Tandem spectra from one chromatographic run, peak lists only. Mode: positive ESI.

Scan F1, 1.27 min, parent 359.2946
mz,intensity
99.0350,999
99.9591,368
270.1520,164
54.9061,87
238.0421,82
226.1530,53
177.1571,49
72.9580,34
224.9251,33
57.0020,28

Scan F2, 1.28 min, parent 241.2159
mz,intensity
56.9700,999
104.9760,966
83.1160,801
68.9550,785
223.0741,757
197.0941,693
123.0380,674
54.9781,644
111.1210,616
85.1020,563

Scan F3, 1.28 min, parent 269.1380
mz,intensity
99.0601,999
100.0190,539
158.1130,493
56.9601,383
71.0041,265
59.0541,129
200.2320,115
45.8990,110
88.0891,102
108.0690,101

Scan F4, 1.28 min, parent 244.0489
mz,intensity
83.0810,999
54.9570,836
159.9440,341
244.0510,240
72.9500,230
215.9190,193
111.9830,123
188.1080,88
84.9890,86
158.0331,65

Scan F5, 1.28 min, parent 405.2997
mz,intensity
225.1250,999
228.0200,943
70.9700,931
226.9660,747
223.1761,711
226.0161,710
56.9651,630
149.0301,620
298.0920,548
85.1000,500

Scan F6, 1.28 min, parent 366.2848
mz,intensity
101.0071,999
56.9910,513
58.9660,341
157.1210,220
115.0470,178
99.0951,147
87.9880,129
269.0520,122
90.0261,119
277.3250,110

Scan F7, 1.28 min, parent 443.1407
mz,intensity
203.0901,999
185.0910,268
139.1030,158
71.0581,121
57.0521,69
239.1110,37
315.2570,27
167.0860,26
149.1060,24
222.1010,22

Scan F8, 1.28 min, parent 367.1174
mz,intensity
243.9470,999
58.9260,799
226.0390,700
349.0921,405
117.0921,226
307.0871,223
84.9190,179
251.2701,170
243.1020,160
294.9700,144

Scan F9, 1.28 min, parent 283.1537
mz,intensity
142.0350,999
88.0370,365
54.9361,109
56.9450,20
211.0061,13
70.9970,12
69.0120,11
86.0181,10
97.0140,10

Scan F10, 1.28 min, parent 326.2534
mz,intensity
58.9991,999
56.9050,298
183.0890,291
71.0341,278
88.0150,241
120.9540,213
89.0350,210
165.0630,174
84.9750,110
149.0251,81

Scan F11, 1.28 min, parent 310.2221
mz,intensity
101.0550,999
59.9790,174
265.2440,119
97.1130,111
56.9410,78
291.9730,76
122.8970,69
198.2240,69
159.1281,64
209.1391,64

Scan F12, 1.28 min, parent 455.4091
mz,intensity
231.0421,999
71.0501,404
149.0701,401
437.1330,371
419.0311,313
437.7111,236
277.2151,202
229.0730,196
388.0470,176
107.1080,158

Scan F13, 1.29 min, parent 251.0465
mz,intensity
58.9670,999
235.1020,516
57.0050,499
196.1391,363
101.0970,224
60.0280,210
149.0470,164
121.0780,158
149.9160,143
151.0070,136

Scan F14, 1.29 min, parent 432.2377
mz,intensity
98.9660,999
71.0070,440
149.0070,435
119.0560,409
135.0430,335
85.0530,331
120.0590,271
57.0110,196
210.9911,194
362.7720,186

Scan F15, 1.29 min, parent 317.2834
mz,intensity
57.0201,999
102.0901,555
193.2270,502
171.0880,493
123.1081,481
240.9810,472
257.1021,406
97.0710,378
81.0110,366
199.1510,354

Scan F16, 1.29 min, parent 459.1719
mz,intensity
358.8600,999
429.1040,381
341.0800,200
73.0161,141
148.9910,121
91.0650,111
167.0090,106
359.3671,103
445.2201,48
225.0230,43

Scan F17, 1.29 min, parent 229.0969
mz,intensity
189.0270,999
213.0971,957
203.0891,793
161.1080,725
109.0440,605
119.1361,511
81.0670,505
128.9450,505
120.9690,500
57.0480,483

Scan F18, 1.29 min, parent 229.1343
mz,intensity
100.0190,999
101.0020,908
69.0101,781
108.9261,612
212.0770,602
108.0630,510
202.0560,445
147.9950,370
184.2200,279
115.9170,276

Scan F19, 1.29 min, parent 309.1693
mz,intensity
58.9291,999
56.9921,129
123.0110,84
117.0601,75
121.0480,42
95.0290,36
175.1301,35
108.9150,35
151.0200,33
81.0661,31

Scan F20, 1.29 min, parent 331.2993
mz,intensity
99.0490,999
108.0040,319
271.0360,271
228.9951,180
91.0300,116
148.9210,90
135.0610,75
72.9450,73
176.9480,66
54.9270,62

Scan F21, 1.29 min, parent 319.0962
mz,intensity
98.9550,999
301.2341,147
114.0681,132
121.0090,125
225.1031,121
112.9690,96
94.9711,96
259.1130,95
74.9620,92
70.9980,83

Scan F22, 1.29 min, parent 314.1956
mz,intensity
91.0490,999
92.0510,580
225.1290,536
54.9120,430
148.9590,415
149.9951,302
80.9960,282
99.0821,75
57.0220,47
226.0470,47

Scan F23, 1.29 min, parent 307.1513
mz,intensity
121.0301,999
213.1130,463
149.0560,185
147.0021,101
97.1360,100
57.0300,99
94.8790,98
58.9391,97
261.1151,97
90.8680,95

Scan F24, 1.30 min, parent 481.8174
mz,intensity
407.4720,999
425.7451,660
407.9690,494
389.6770,289
443.8531,274
464.0390,254
425.2610,232
391.9611,176
426.1330,129
447.1530,119

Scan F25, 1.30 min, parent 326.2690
mz,intensity
58.9051,999
183.0620,408
56.9530,234
70.9970,204
87.9840,198
120.9550,198
89.1090,158
164.9791,148
233.0520,144
308.9250,100

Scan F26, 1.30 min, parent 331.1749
mz,intensity
99.0660,999
108.0750,312
228.9141,159
271.0030,152
237.8440,86
54.9490,63
175.1490,55
117.0610,54
215.0070,48
177.0751,42

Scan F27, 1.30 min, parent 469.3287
mz,intensity
409.3740,999
114.1481,985
329.2821,976
335.2821,566
353.9080,466
348.8890,456
281.1660,450
70.8930,440
178.0181,428
199.1701,404

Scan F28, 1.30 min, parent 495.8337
mz,intensity
479.0370,999
431.8730,886
479.4990,843
372.1870,696
489.5081,683
477.8270,650
439.0590,639
394.3400,529
481.2090,515
362.9451,512

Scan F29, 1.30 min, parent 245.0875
mz,intensity
163.0380,999
222.0480,946
160.9630,901
54.9070,758
144.9151,579
99.0441,535
216.9000,424
84.0711,418
204.0540,414
55.9351,239

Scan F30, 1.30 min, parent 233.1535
mz,intensity
56.9180,999
215.1210,809
159.0020,645
173.1240,639
58.9071,349
191.1011,331
163.0011,312
186.9420,290
121.1280,272
176.9570,270

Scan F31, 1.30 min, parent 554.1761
mz,intensity
355.0730,999
241.1561,930
222.9691,850
224.9561,676
356.9580,624
227.1300,504
243.1381,344
240.1231,308
301.1580,261
413.1930,260

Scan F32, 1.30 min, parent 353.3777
mz,intensity
99.0431,999
57.0161,555
100.0730,467
85.0030,398
68.9110,319
83.0720,259
54.9331,229
334.8370,173
317.1001,170
292.8770,170

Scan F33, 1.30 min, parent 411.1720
mz,intensity
327.1210,999
369.0421,986
230.9180,595
273.0740,319
351.0431,256
357.2460,241
168.9850,181
188.1650,181
120.9480,178
110.1050,175

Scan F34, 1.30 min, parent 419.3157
mz,intensity
171.1550,999
172.0941,800
148.8780,441
149.9720,347
57.0270,307
71.0100,236
85.9430,236
403.3220,233
85.0900,155
305.0340,123

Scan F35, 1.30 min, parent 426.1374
mz,intensity
203.1451,999
185.0791,276
139.1060,266
71.0360,141
121.1210,111
56.9300,97
81.0001,32
149.0240,30
157.1090,27
97.0471,25

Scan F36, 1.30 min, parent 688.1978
mz,intensity
360.9280,999
430.9950,748
626.5740,482
517.9451,385
432.4290,347
302.9800,338
363.1711,316
354.9961,294
296.9390,291
301.1540,275

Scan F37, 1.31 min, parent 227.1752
mz,intensity
54.9011,999
83.0680,569
73.0041,229
209.1590,55
123.1120,33
95.0540,33
121.1190,30
107.0440,24
53.0180,23
80.9860,20

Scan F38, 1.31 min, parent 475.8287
mz,intensity
225.0161,999
239.0770,962
298.9651,873
295.0500,825
369.1040,824
221.0470,747
149.0421,516
167.0331,512
72.9620,165
281.1040,147

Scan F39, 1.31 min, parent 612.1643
mz,intensity
357.0771,999
355.0340,686
299.0640,361
356.0830,284
287.0160,253
239.0970,231
417.2300,158
72.9200,144
221.0610,133
300.7650,115

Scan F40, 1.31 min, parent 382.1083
mz,intensity
240.9250,999
100.9750,565
258.9541,460
363.9171,280
59.0010,230
176.7840,213
163.9270,191
311.0431,180
318.7460,177
323.9550,176

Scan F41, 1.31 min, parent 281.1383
mz,intensity
266.9860,999
72.9940,886
264.9780,621
91.0320,526
109.1151,500
56.9490,491
97.0931,448
148.9701,417
151.0070,410
123.0530,392

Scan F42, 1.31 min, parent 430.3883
mz,intensity
359.9480,999
99.0140,284
359.0780,165
205.1591,155
91.0840,154
72.9000,150
203.0880,137
167.0240,126
342.1670,111
139.0521,109

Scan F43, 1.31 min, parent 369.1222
mz,intensity
285.9450,999
129.0450,960
111.0350,776
73.0351,607
91.1040,526
355.9730,490
130.0040,424
100.9710,389
147.0620,381
56.9210,261

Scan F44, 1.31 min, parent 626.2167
mz,intensity
239.1521,999
225.0760,759
221.1071,577
295.1610,555
241.0540,489
297.1310,486
223.1220,466
240.0320,460
301.0291,385
148.9570,314

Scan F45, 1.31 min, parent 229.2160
mz,intensity
100.1281,999
108.0550,285
69.0210,203
115.0810,108
114.0770,107
55.0340,89
88.0311,88
151.0170,64
109.0920,50
83.0770,44

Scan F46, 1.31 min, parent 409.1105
mz,intensity
229.8811,999
271.9410,921
228.9211,650
101.1380,328
251.1820,307
336.0380,190
159.1021,150
392.1020,149
56.9841,148
271.0230,145

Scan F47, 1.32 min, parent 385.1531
mz,intensity
227.0520,999
224.9670,654
225.9550,406
223.0860,371
221.0960,298
240.8700,290
239.1450,272
90.9920,270
72.9851,253
167.0260,241

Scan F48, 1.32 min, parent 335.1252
mz,intensity
148.8340,999
154.0210,924
259.2680,569
151.1221,486
279.1460,455
318.3581,445
170.0300,410
166.1360,382
232.1500,337
167.2140,336

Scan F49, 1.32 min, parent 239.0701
mz,intensity
239.0741,999
220.9810,568
91.1010,328
89.0910,271
72.9830,209
105.0380,189
56.9830,167
123.0470,125
94.9921,120
133.0531,95

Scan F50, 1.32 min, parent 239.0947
mz,intensity
221.9841,999
91.0301,444
72.9050,359
56.9560,313
105.0071,255
92.0190,232
120.9850,181
158.1071,179
57.9240,141
88.9861,131

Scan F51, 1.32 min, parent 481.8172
mz,intensity
426.8541,999
415.1211,362
323.1080,322
408.2720,293
337.1420,280
320.0500,250
240.1800,243
439.7721,239
301.3370,228
371.1320,214

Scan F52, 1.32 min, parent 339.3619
mz,intensity
97.0790,999
321.0930,934
83.0440,888
111.0631,857
69.0610,733
70.9740,636
81.0570,561
85.0000,527
167.0121,476
72.9470,469

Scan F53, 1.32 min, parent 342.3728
mz,intensity
99.0090,999
56.9860,700
91.1150,658
99.9830,608
73.0100,468
324.2750,445
96.9960,378
54.9440,366
306.2681,301
70.9871,289

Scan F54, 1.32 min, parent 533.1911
mz,intensity
238.9670,999
224.9760,827
221.0861,778
167.0300,595
240.1990,576
300.0991,571
222.1110,380
148.9350,347
226.0660,225
299.1590,211

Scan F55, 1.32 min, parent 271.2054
mz,intensity
142.0930,999
56.9801,447
123.1530,315
95.0601,313
229.1960,307
130.0540,254
83.0631,242
97.0911,203
81.0300,182
55.0350,178

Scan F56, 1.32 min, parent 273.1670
mz,intensity
257.1450,999
95.0510,753
97.1261,632
56.9370,616
147.0670,596
123.0431,591
135.1400,532
229.1550,477
109.0520,473
71.1021,460

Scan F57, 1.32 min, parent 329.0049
mz,intensity
90.9460,999
98.8700,543
148.9361,526
222.9590,166
240.9840,141
56.9830,100
137.1350,89
227.1170,81
241.3040,78
239.0950,68

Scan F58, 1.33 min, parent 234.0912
mz,intensity
217.0870,999
173.0350,754
154.9901,630
129.0150,413
83.0160,248
111.0720,207
198.9670,195
70.9490,133
89.0490,126
99.0180,97

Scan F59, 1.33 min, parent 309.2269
mz,intensity
239.0630,999
220.9951,728
225.0211,437
72.9670,213
90.9950,181
56.9881,109
226.9041,58
85.1220,44
83.1130,39
71.0471,36

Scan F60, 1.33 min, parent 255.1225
mz,intensity
57.0200,999
83.0201,736
108.9810,659
142.0220,610
71.0090,598
95.1330,588
114.1080,560
98.9330,553
81.0950,526
54.9491,427

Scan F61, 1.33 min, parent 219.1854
mz,intensity
95.1111,999
140.9801,330
77.0071,175
105.0230,152
161.2010,16
201.1371,12
81.0461,11
203.1240,11
159.0491,10
145.1550,10

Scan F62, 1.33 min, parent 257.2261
mz,intensity
108.0800,999
135.9930,912
56.9540,765
142.0030,503
239.1620,352
211.1511,338
183.1260,333
99.0201,308
140.9680,297
121.9000,283

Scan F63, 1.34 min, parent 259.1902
mz,intensity
158.9800,999
214.9780,968
213.0460,587
111.0540,570
128.9061,516
175.0911,441
54.9520,423
86.0830,422
167.0360,372
101.0180,335

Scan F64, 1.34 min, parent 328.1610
mz,intensity
239.0161,999
221.0291,605
98.9350,293
225.1681,250
90.8950,112
234.0170,86
154.0800,78
224.8280,74
232.9581,62
57.0210,55

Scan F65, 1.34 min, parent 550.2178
mz,intensity
239.9810,999
239.0450,887
222.0320,712
223.0201,680
220.9481,555
241.0800,552
300.0830,400
226.0840,383
227.9350,369
372.1610,358

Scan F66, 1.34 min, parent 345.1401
mz,intensity
222.2450,999
203.9951,666
221.9361,617
254.9681,402
163.0941,292
90.9971,205
173.0261,199
268.7391,182
154.9000,181
123.0471,170

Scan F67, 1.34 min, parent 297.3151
mz,intensity
226.9990,999
225.0681,370
54.8950,259
91.0681,246
56.9121,243
229.0280,230
226.0940,183
69.0590,164
80.9460,145
72.9601,144

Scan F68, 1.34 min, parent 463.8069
mz,intensity
360.9140,999
360.0010,229
431.0820,227
343.0540,167
73.0071,157
407.7420,131
425.6720,112
447.1170,94
359.1770,70
167.1001,65

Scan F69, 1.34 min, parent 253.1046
mz,intensity
98.9580,999
197.0930,997
56.9831,820
141.0451,644
95.0330,601
123.0980,558
179.0401,492
96.9520,397
80.9780,347
108.9610,332

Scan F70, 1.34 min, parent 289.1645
mz,intensity
99.0651,999
271.0940,342
121.0820,252
56.9521,215
135.0650,198
81.0321,190
147.1081,169
163.0010,169
164.0390,151
137.0721,150

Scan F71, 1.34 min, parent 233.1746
mz,intensity
215.0630,999
58.9791,954
56.9410,783
121.1370,723
159.0740,616
177.0700,555
145.0101,540
54.8910,520
68.9271,520
191.0930,520

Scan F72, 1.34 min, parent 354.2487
mz,intensity
87.0031,999
58.9071,789
103.0940,753
100.9951,497
117.1210,351
56.9271,316
337.2411,311
100.1240,300
268.1470,200
70.0441,160

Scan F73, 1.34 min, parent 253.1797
mz,intensity
198.1070,999
161.1310,744
95.0040,719
57.0401,714
236.0460,650
98.9410,644
142.0691,528
123.1001,456
105.0670,414
107.0761,399

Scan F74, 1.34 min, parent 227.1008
mz,intensity
54.9520,999
83.0141,515
72.9990,182
209.0450,97
57.0131,53
68.9870,38
123.1270,36
121.0310,35
109.1190,34
149.0541,30

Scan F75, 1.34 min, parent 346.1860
mz,intensity
99.0821,999
83.1040,323
56.9410,297
87.0290,282
108.0360,280
293.2740,236
251.0670,182
257.1271,182
183.1121,181
327.9340,170

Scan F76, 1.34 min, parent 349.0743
mz,intensity
146.9691,999
228.9530,191
56.9380,115
149.0080,103
289.3330,77
331.1291,67
205.0870,52
85.0160,43
212.8170,38
135.0781,34

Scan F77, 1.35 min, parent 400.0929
mz,intensity
87.9740,999
214.1650,755
199.1291,751
147.0010,652
213.8200,623
129.0860,590
200.1620,559
70.9490,530
258.9390,509
347.2301,451

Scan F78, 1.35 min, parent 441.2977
mz,intensity
98.9630,999
353.2550,525
99.9961,311
58.9771,195
352.0201,120
86.9650,117
117.0730,104
180.9090,91
301.0250,91
56.9160,90

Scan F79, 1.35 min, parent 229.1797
mz,intensity
100.1050,999
108.0321,442
69.0390,218
54.9470,169
114.0741,136
115.0650,90
108.9700,82
87.9710,80
150.9261,77
82.9620,72

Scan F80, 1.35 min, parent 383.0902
mz,intensity
327.0980,999
241.8620,840
216.0510,537
122.9810,434
260.0660,370
82.9040,344
202.9970,289
161.1841,282
278.7710,255
112.9491,252

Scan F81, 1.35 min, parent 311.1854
mz,intensity
238.9240,999
221.0851,726
225.0190,310
73.0150,201
91.0551,195
56.9891,80
227.0250,67
68.9280,48
71.0541,45
83.0460,36

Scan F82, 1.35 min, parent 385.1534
mz,intensity
128.9971,999
111.0270,470
146.9921,394
101.0980,256
355.0780,251
227.0320,146
72.9340,104
241.1150,100
228.1290,96
90.9570,89

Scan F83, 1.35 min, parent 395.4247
mz,intensity
57.0011,999
82.8740,956
149.0251,936
111.0110,652
124.9621,570
307.1410,446
334.9260,435
268.8371,434
367.1880,432
219.2470,410

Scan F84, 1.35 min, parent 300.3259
mz,intensity
57.0130,999
71.0280,482
282.1300,431
85.0411,354
57.9870,326
89.0330,287
83.9990,277
82.9740,246
69.0541,231
123.1100,213

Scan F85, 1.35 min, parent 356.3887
mz,intensity
91.0910,999
72.9750,863
286.1560,798
56.9920,637
249.0340,524
285.8310,511
161.0201,456
284.8710,423
74.0221,358
92.1281,281

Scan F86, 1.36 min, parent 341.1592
mz,intensity
73.1060,999
91.0581,929
98.9781,724
324.9440,392
54.9320,119
323.1480,63
97.1110,55
285.2550,51
71.0451,48
68.9890,43

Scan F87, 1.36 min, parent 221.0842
mz,intensity
148.9581,999
91.0601,145
72.9621,142
93.0570,71
75.0220,62
208.9560,45
107.0730,38
176.8881,36
205.0980,33
44.9550,31

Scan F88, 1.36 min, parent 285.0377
mz,intensity
99.0551,999
143.0230,742
159.9910,666
144.0341,599
62.9650,461
56.9660,449
88.0431,365
268.7661,362
124.9090,346
142.0320,290

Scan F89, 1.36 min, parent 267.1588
mz,intensity
249.0970,999
98.9480,933
57.0361,749
244.0130,514
95.1130,473
149.0871,419
109.1440,401
85.0191,401
69.0161,390
110.9720,361

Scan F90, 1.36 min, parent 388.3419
mz,intensity
129.0950,999
111.0281,674
147.0600,659
101.0701,282
70.9890,244
56.9850,151
354.8611,113
221.9820,93
226.9260,89
227.9940,77

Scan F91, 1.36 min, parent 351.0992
mz,intensity
101.0980,999
58.8890,227
227.9741,225
179.1210,180
268.9620,173
333.1460,132
230.0860,131
210.0521,128
108.8711,110
123.0610,108

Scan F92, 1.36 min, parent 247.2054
mz,intensity
224.0380,999
56.9991,752
115.0051,629
109.0931,516
58.9910,510
119.1201,486
229.2080,471
121.1421,453
95.1220,447
70.0020,438

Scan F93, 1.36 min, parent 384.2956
mz,intensity
58.9490,999
116.9970,430
56.9101,386
367.2950,180
70.9790,173
262.8931,163
68.9680,162
84.9780,152
111.1081,152
175.0750,147

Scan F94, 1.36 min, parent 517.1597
mz,intensity
239.0860,999
221.2270,660
225.0510,603
294.9091,189
72.9691,185
238.1950,126
91.0070,123
227.0361,122
313.1021,92
417.2411,89

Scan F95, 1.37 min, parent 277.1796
mz,intensity
60.0270,999
260.1220,328
57.0730,241
81.0480,178
115.0961,152
221.0971,132
124.1590,131
72.9230,122
177.1661,117
132.0990,117

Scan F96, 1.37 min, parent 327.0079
mz,intensity
238.9480,999
225.0641,362
220.7980,343
221.1340,335
98.9180,281
233.8761,136
91.0890,98
153.0440,78
73.0870,65
233.0451,44

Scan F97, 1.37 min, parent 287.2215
mz,intensity
99.0611,999
271.2930,211
229.0711,181
121.0390,158
56.9950,134
134.9680,124
215.1480,114
123.0541,111
187.0471,99
125.0790,91

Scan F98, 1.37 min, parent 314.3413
mz,intensity
225.0970,999
54.9330,815
91.0090,455
81.0421,452
92.0490,249
148.9980,205
150.0200,159
99.0991,114
79.0551,39
153.0380,39

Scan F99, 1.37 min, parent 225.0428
mz,intensity
54.9541,999
83.0331,447
72.9850,191
209.1521,38
56.9930,16
121.0421,15
123.1101,15
68.9520,13
107.0800,13
95.1230,13

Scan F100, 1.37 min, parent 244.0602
mz,intensity
83.1200,999
55.0230,770
159.9910,337
72.9990,262
215.9460,120
131.8840,68
111.9760,58
226.1491,57
84.9400,50
188.0450,41

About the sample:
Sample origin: Homo sapiens
Acquired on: Orbitrap Eclipse
Preparation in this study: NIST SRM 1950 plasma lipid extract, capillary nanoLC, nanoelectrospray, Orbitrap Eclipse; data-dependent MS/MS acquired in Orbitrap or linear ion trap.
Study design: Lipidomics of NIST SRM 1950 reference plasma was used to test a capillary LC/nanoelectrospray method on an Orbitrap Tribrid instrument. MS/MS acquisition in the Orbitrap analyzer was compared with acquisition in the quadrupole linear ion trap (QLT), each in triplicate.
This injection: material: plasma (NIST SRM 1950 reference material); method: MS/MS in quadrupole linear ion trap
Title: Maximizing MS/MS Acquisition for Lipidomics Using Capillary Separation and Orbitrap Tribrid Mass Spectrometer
